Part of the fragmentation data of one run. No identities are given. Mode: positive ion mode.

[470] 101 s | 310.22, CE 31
m/z (Th) | RelativeIntensity
98.17 | 4
116.11 | 10
126.03 | 15
195.02 | 31
213.12 | 100
214.14 | 5

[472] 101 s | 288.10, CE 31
m/z (Th) | RelativeIntensity
270.16 | 100

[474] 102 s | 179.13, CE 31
m/z (Th) | RelativeIntensity
105.13 | 3
133.08 | 11
146.93 | 7
150.00 | 12
151.04 | 16
161.08 | 8
162.06 | 100
163.12 | 9
179.16 | 11

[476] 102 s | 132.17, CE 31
m/z (Th) | RelativeIntensity
86.26 | 100

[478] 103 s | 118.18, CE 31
m/z (Th) | RelativeIntensity
72.10 | 100
100.08 | 3

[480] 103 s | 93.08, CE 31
m/z (Th) | RelativeIntensity
57.16 | 11
75.11 | 100

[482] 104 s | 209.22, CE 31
m/z (Th) | RelativeIntensity
192.05 | 100

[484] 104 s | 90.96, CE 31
m/z (Th) | RelativeIntensity
59.13 | 13
62.28 | 11
63.00 | 10
72.02 | 100
72.94 | 13

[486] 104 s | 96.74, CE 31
m/z (Th) | RelativeIntensity
55.15 | 42
67.16 | 8
68.05 | 4
69.18 | 100
79.23 | 100
97.05 | 14

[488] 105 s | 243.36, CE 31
m/z (Th) | RelativeIntensity
123.19 | 6
173.23 | 10
193.28 | 100
215.26 | 15

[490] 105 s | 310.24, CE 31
m/z (Th) | RelativeIntensity
98.14 | 4
116.16 | 11
126.05 | 16
195.07 | 35
213.11 | 100
214.20 | 5

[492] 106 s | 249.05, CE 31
m/z (Th) | RelativeIntensity
120.16 | 20
144.03 | 30
160.98 | 23
202.95 | 10
207.13 | 26
231.01 | 100

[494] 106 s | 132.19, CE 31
m/z (Th) | RelativeIntensity
86.17 | 100

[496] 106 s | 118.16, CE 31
m/z (Th) | RelativeIntensity
72.12 | 100
100.10 | 3

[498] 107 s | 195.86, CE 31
m/z (Th) | RelativeIntensity
70.19 | 7
89.11 | 22
133.19 | 21
137.19 | 14
138.20 | 6
149.08 | 47
150.11 | 5
151.10 | 6
154.14 | 63
163.90 | 100
167.08 | 5
177.06 | 16
178.06 | 38
179.14 | 7

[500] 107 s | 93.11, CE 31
m/z (Th) | RelativeIntensity
57.13 | 10
75.07 | 100

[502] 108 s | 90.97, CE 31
m/z (Th) | RelativeIntensity
59.19 | 7
60.22 | 3
61.42 | 6
62.12 | 9
63.22 | 7
72.15 | 100
73.18 | 18

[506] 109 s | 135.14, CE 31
m/z (Th) | RelativeIntensity
89.13 | 100
107.10 | 6

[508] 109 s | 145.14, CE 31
m/z (Th) | RelativeIntensity
85.11 | 100
86.15 | 7
103.17 | 4
126.20 | 4
127.10 | 43

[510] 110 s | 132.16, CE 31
m/z (Th) | RelativeIntensity
86.14 | 100
114.08 | 3

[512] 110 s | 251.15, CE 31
m/z (Th) | RelativeIntensity
162.10 | 13
177.08 | 6
178.17 | 8
179.12 | 78
180.17 | 16
191.11 | 78
192.13 | 10
205.04 | 21
206.16 | 3
232.24 | 3
233.14 | 100
234.20 | 16
251.08 | 11

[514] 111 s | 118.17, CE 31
m/z (Th) | RelativeIntensity
72.09 | 100
100.06 | 3

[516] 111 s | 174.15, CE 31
m/z (Th) | RelativeIntensity
127.18 | 24
128.14 | 100
129.14 | 4
157.17 | 4

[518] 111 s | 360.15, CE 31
m/z (Th) | RelativeIntensity
124.18 | 3
180.19 | 3
198.07 | 100

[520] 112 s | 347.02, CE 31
m/z (Th) | RelativeIntensity
128.28 | 5
174.28 | 100

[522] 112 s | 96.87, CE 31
m/z (Th) | RelativeIntensity
79.10 | 100

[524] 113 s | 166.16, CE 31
m/z (Th) | RelativeIntensity
120.22 | 100

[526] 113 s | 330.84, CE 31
m/z (Th) | RelativeIntensity
120.18 | 6
166.10 | 100

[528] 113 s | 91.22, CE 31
m/z (Th) | RelativeIntensity
73.10 | 100
73.87 | 33

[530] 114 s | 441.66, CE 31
m/z (Th) | RelativeIntensity
261.12 | 100
280.14 | 17
319.60 | 21
397.37 | 19
401.86 | 22
405.37 | 27
410.35 | 21
411.50 | 25
422.64 | 33
423.32 | 51
424.27 | 85
425.30 | 17
429.59 | 26
433.25 | 22

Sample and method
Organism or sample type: Rattus norvegicus
Mass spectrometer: Thermo Q Exactive Orbitrap
This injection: material: brain tissue; method: positive mode, reversed phase C18-PFP; chromatography: Reversed phase; ACE Excel 2 C18-PFP (100 x 2.1mm, 2um)
Title: Cocaine administration and withdrawal
Repository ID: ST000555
